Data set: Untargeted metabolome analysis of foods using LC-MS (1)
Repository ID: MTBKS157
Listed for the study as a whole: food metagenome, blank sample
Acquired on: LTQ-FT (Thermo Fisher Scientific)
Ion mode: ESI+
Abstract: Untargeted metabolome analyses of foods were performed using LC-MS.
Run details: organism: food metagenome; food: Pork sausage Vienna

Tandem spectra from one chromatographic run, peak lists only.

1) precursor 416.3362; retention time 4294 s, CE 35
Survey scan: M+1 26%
143.142 4
144.188 11
145.045 35
149.194 5
153.127 3
156.809 4
162.975 9
167.143 11
177.101 8
181.101 8
195.182 6
204.087 4
213.058 4
219.244 48
226.952 4
237.222 64
241.126 5
255.234 33
268.786 6
283.137 12
297.105 8
331.168 4
339.238 100
352.263 5
357.163 82
358.312 6
369.922 5
384.398 4

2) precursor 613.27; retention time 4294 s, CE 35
224.169 14
267.164 61
285.147 8
295.093 6
299.338 7
307.145 8
329.177 15
347.262 27
359.216 17
373.326 17
386.341 10
416.310 11
420.315 11
432.292 13
434.381 8
437.456 4
476.407 9
478.431 4
528.507 9
553.604 4
569.375 13
578.317 4
581.273 100
583.454 9
585.221 23
594.815 11
595.503 35
598.464 5

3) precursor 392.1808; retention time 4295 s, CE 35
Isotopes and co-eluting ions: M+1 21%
112.911 13
149.004 30
151.085 10
166.949 19
202.108 9
207.104 25
232.028 8
253.063 6
270.991 7
280.013 31
304.304 9
310.346 11
317.035 7
327.341 7
332.283 6
342.163 9
343.089 21
346.094 14
356.987 14
358.319 12
360.346 8
361.110 20
364.270 8
365.237 17
374.411 100
375.325 24
377.285 10
378.231 14

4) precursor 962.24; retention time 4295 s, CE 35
452.250 16
461.317 19
469.550 14
611.040 30
653.485 12
759.379 23
913.469 100
944.533 80

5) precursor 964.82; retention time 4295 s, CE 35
422.074 5
493.668 8
517.489 6
618.268 8
679.531 19
694.432 9
739.434 11
791.385 17
819.555 5
863.814 21
875.495 20
878.568 26
900.625 9
906.787 100
907.730 13
921.822 15
926.157 28
931.435 24
933.600 8
944.991 5

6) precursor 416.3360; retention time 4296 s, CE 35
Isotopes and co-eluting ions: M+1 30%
143.997 9
144.975 58
149.117 9
157.003 4
163.179 13
177.042 7
185.178 7
195.077 5
199.095 7
204.112 4
213.004 9
219.275 45
237.219 77
241.104 21
255.181 45
269.229 23
283.260 21
298.270 6
306.320 3
339.294 100
357.241 98
371.107 5
380.704 3
383.268 4
393.347 4
397.718 5
398.384 16
399.131 7

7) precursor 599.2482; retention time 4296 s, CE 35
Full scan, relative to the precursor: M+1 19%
211.184 6
224.094 11
226.044 7
239.107 8
241.110 25
256.256 4
267.127 52
273.161 12
297.335 3
299.199 4
313.186 7
315.112 54
333.250 33
359.245 36
386.171 6
436.411 10
476.450 6
520.641 4
536.330 4
537.584 5
552.986 7
555.399 3
563.295 5
570.905 5
581.361 100
582.506 15
583.392 15
584.456 5

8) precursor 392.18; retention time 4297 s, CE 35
122.945 7
125.147 4
127.162 5
139.052 4
148.904 30
165.075 4
187.091 5
205.082 4
207.133 7
223.074 15
225.060 11
253.185 25
260.145 8
278.929 23
280.107 6
328.340 5
332.378 22
333.200 10
343.374 33
346.430 13
348.066 5
349.116 5
357.060 16
364.326 11
374.350 100
375.362 22
377.194 24
378.128 8

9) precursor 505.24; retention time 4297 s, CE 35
253.064 17
271.160 7
307.001 10
323.149 13
327.228 22
337.347 8
352.395 17
357.068 10
367.081 7
374.311 18
391.989 100
392.791 12
400.767 7
408.488 9
431.117 7
441.337 13
445.397 11
455.312 9
459.224 11
464.294 16
467.420 8
469.223 8
470.121 10
473.432 26
486.498 23
487.149 74
487.786 7
488.505 10

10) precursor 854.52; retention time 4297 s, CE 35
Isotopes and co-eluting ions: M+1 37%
339.173 5
481.403 16
574.935 28
612.769 20
620.615 4
635.730 3
669.979 27
713.191 39
713.881 4
723.146 18
756.476 100
757.326 8
772.814 2
774.678 3
789.657 11
810.347 44
817.879 19
818.551 12
822.298 26
836.315 17
840.446 2

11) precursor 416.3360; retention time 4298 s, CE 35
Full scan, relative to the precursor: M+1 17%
135.046 14
145.032 52
149.139 8
162.939 9
167.102 10
171.131 4
181.153 18
199.130 10
219.270 40
227.038 4
237.242 99
255.144 36
269.150 23
283.279 27
285.001 3
288.339 4
297.197 12
325.311 5
338.260 3
339.338 100
351.671 6
357.177 95
367.255 7
370.765 3
378.169 3
381.270 4
398.434 6
399.324 9

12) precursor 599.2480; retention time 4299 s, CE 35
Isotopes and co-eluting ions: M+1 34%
211.221 5
223.195 5
224.123 9
226.152 18
241.212 56
255.231 6
267.192 74
273.204 10
285.218 6
315.212 71
333.228 21
341.297 6
359.246 53
372.312 6
436.098 10
462.390 4
476.358 9
540.540 6
555.492 9
557.469 11
571.323 4
576.709 5
580.717 16
581.451 100
582.463 6
583.380 16
584.466 12
590.556 5

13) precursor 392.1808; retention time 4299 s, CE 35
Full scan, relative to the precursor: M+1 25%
129.073 7
148.934 26
150.120 8
167.943 9
169.090 7
193.174 12
207.073 10
211.199 14
248.059 8
253.125 6
259.253 8
261.739 10
278.860 6
280.073 27
326.999 17
330.184 6
338.347 6
341.955 5
343.225 24
349.230 10
364.205 14
369.336 7
373.279 16
374.280 100
375.185 18
377.389 33
378.245 9
383.152 6

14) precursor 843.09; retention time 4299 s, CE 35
426.957 43
468.054 37
617.227 17
680.450 25
730.783 16
742.573 26
784.612 16
805.414 100
824.463 39

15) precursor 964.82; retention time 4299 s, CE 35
331.343 5
367.937 6
507.249 10
605.477 16
634.439 17
795.434 11
815.859 31
899.724 13
902.526 61
914.477 33
931.873 100
933.633 22
934.333 26
940.213 10

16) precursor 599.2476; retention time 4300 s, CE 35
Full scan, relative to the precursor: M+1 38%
210.967 6
224.111 13
226.043 6
239.181 11
241.174 71
255.026 7
267.217 100
273.081 5
279.022 3
285.180 5
313.257 12
315.190 40
323.187 3
333.304 24
359.207 60
404.325 6
436.219 8
462.308 5
464.094 7
476.246 10
539.467 3
555.360 5
557.452 7
580.724 22
581.382 94
582.353 14
583.471 14
584.461 8

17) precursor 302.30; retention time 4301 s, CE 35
284.277 100

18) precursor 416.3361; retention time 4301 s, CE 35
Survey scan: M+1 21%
126.019 13
144.054 16
145.028 49
146.143 42
219.139 43
237.233 76
238.249 30
242.290 13
255.180 33
263.060 67
284.355 30
300.354 21
304.312 16
310.232 25
312.081 22
327.274 26
339.267 58
340.177 97
355.207 23
357.078 100
358.197 76
375.663 26
383.987 13
389.341 42
390.402 24
399.215 31
400.262 65
403.284 13

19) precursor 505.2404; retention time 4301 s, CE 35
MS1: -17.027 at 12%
253.095 52
271.103 6
314.362 14
315.331 28
348.878 54
357.060 21
374.193 13
392.286 100
413.726 5
437.290 9
446.386 25
459.223 6
473.352 20
474.312 10
484.195 13
486.768 47
487.572 9
489.143 21
493.394 4

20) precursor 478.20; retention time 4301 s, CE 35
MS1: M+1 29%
297.156 7
407.278 3
418.328 2
450.392 28
460.307 100

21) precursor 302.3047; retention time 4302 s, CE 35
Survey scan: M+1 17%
284.247 100

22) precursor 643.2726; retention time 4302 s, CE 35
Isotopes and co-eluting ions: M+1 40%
467.394 2
492.296 23
546.389 2
606.943 2
611.289 100
625.163 8

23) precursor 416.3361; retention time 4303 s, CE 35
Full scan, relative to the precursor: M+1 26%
145.125 33
146.033 14
169.196 22
255.305 12
262.947 9
269.336 7
282.885 9
295.759 22
304.209 17
326.099 7
327.335 10
340.389 8
345.101 6
358.358 34
361.054 18
385.130 12
389.277 4
399.283 100
402.392 9

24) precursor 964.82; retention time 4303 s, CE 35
331.058 12
427.113 5
442.230 4
684.589 8
689.170 6
792.343 4
884.066 13
891.149 3
907.165 100
914.333 10
933.054 7
949.366 9

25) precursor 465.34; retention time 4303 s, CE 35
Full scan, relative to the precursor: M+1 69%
156.066 44
163.932 2
209.971 2
227.223 5
242.176 5
269.252 3
311.212 5
369.132 3
403.205 2
406.371 3
415.299 3
419.400 33
421.201 3
422.150 3
428.673 4
429.475 10
433.426 10
434.362 3
447.240 100
448.537 2
450.270 2
456.771 3

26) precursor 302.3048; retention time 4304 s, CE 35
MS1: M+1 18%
284.269 100

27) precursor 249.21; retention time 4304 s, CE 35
114.903 22
116.959 10
172.969 100
175.063 7
187.231 2
231.120 8

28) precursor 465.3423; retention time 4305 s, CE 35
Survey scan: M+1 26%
156.060 49
181.089 3
209.054 3
210.211 4
293.133 4
351.233 2
378.239 4
407.222 3
419.456 43
429.246 10
433.325 4
435.424 3
447.351 100
450.279 4
455.936 3
456.904 5

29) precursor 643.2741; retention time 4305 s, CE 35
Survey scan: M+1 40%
421.228 3
476.221 4
492.299 29
606.947 3
611.371 100
625.018 5

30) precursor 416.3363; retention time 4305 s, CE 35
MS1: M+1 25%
144.892 83
150.110 7
157.050 8
180.879 12
184.874 7
219.202 32
237.258 59
238.229 28
241.202 14
255.100 52
263.050 7
269.241 19
275.202 7
283.246 17
297.289 8
304.270 12
329.299 9
339.242 94
340.335 49
357.139 100
358.311 42
359.274 14
375.369 10
381.259 14
382.406 9
385.186 24
399.292 61
408.013 12

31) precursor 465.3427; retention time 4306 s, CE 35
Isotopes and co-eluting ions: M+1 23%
155.969 49
226.963 6
311.009 3
391.398 5
401.443 3
419.316 34
429.444 9
433.174 4
447.344 100

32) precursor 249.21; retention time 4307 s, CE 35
100.952 2
116.942 6
172.913 100
175.005 7
230.981 12
233.975 3

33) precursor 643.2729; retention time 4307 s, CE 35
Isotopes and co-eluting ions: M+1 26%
492.362 18
599.617 2
611.283 100
625.352 4

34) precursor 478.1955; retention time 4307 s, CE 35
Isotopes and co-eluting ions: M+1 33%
297.142 7
450.290 29
460.273 100
461.128 3

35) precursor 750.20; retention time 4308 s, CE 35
249.985 12
312.990 11
367.160 20
422.209 20
430.368 5
433.417 19
449.432 29
459.524 9
500.380 44
507.384 53
511.413 19
519.010 27
520.245 20
553.573 25
557.957 7
571.232 12
580.494 57
581.248 39
631.618 6
637.254 16
656.622 100
672.051 6
678.206 8
696.642 5
715.214 13
729.962 49
731.319 88
732.357 55

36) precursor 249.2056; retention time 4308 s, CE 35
114.953 26
116.924 8
132.857 3
172.924 100
175.149 4
203.086 2
231.109 10

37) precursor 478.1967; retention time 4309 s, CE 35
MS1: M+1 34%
297.292 7
450.318 29
460.272 100
461.376 2

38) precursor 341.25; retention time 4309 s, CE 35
135.048 2
161.032 2
172.994 3
217.017 2
247.172 2
283.275 2
295.355 3
299.234 3
305.344 3
309.318 3
313.246 3
320.735 3
322.056 2
323.324 100
327.401 2

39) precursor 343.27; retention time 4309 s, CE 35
307.220 4
315.212 2
325.267 100

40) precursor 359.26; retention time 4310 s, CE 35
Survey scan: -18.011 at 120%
166.980 3
187.145 2
205.029 10
245.209 2
246.268 2
247.205 4
251.187 16
256.252 2
263.286 2
265.075 6
299.122 8
310.065 7
317.288 5
327.342 6
331.161 10
332.045 3
341.163 100
341.837 4
344.145 7
349.772 2

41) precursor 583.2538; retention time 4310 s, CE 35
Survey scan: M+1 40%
280.290 9
297.210 24
304.171 11
319.266 4
342.253 7
343.257 32
344.277 4
356.188 6
358.368 4
366.192 8
374.195 4
384.357 4
402.325 100
403.305 19
404.331 5
415.326 5
510.296 11
511.494 8
521.409 11
523.316 7
524.467 4
539.485 14
540.446 4
555.450 27
565.362 42
566.393 36
567.369 4
568.404 15

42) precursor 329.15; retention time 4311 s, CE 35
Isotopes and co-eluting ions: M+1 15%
297.147 100
311.236 2

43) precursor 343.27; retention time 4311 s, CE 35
307.333 5
325.385 100

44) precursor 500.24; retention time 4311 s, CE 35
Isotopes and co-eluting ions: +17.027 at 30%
156.117 57
189.099 13
190.026 29
192.976 12
262.961 21
308.974 100
328.961 19
368.258 77
387.265 73
410.113 41
429.773 51
439.164 20
440.125 43
440.927 35
455.077 63
456.295 73
457.313 18
465.298 18
482.193 53
483.305 77
490.708 61
491.348 37

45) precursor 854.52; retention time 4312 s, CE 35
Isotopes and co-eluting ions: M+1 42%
389.174 10
478.529 20
480.352 9
492.208 10
540.750 27
618.692 15
627.347 5
662.459 6
690.395 5
708.355 9
754.881 5
756.546 100
769.667 11
772.611 30
774.644 33
796.526 11
810.166 3
819.114 6
836.441 33
837.444 18

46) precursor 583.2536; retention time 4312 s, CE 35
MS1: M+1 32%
251.269 4
280.120 8
297.157 27
304.263 16
343.290 57
344.242 6
358.342 6
366.290 4
374.304 5
402.283 100
403.370 28
404.418 6
415.317 5
416.289 4
510.329 7
511.327 12
521.442 12
523.328 8
537.953 10
539.375 16
540.430 4
547.336 6
555.260 19
556.437 5
565.360 50
566.308 46
567.301 9
568.351 29

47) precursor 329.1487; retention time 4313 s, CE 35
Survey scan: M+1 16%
297.113 100

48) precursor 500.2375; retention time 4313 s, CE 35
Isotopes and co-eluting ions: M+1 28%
176.910 10
183.865 51
194.973 9
205.229 9
263.060 32
275.209 11
285.272 7
287.862 16
315.241 11
319.118 31
324.276 58
328.261 14
357.162 7
368.246 9
369.332 43
377.880 26
408.942 8
415.194 11
433.075 7
438.341 26
442.154 37
447.183 17
456.083 49
460.501 25
470.023 45
482.105 100
484.163 65
486.275 24

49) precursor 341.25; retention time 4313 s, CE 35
120.919 2
135.080 2
173.004 2
220.893 2
230.800 2
245.229 4
281.126 4
295.040 2
299.234 3
305.206 5
308.992 2
312.935 2
323.249 100

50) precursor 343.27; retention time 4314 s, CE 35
311.144 3
325.365 100

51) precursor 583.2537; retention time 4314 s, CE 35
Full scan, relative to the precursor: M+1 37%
251.267 9
283.184 12
297.106 10
304.147 8
342.285 6
343.194 100
344.302 11
366.250 4
374.350 4
384.331 4
402.211 59
403.256 16
404.383 4
415.386 5
417.345 5
510.387 10
511.414 6
521.287 6
523.408 8
524.308 4
539.418 14
547.332 4
555.391 18
565.318 43
566.419 54
567.705 11
568.374 26
569.267 4
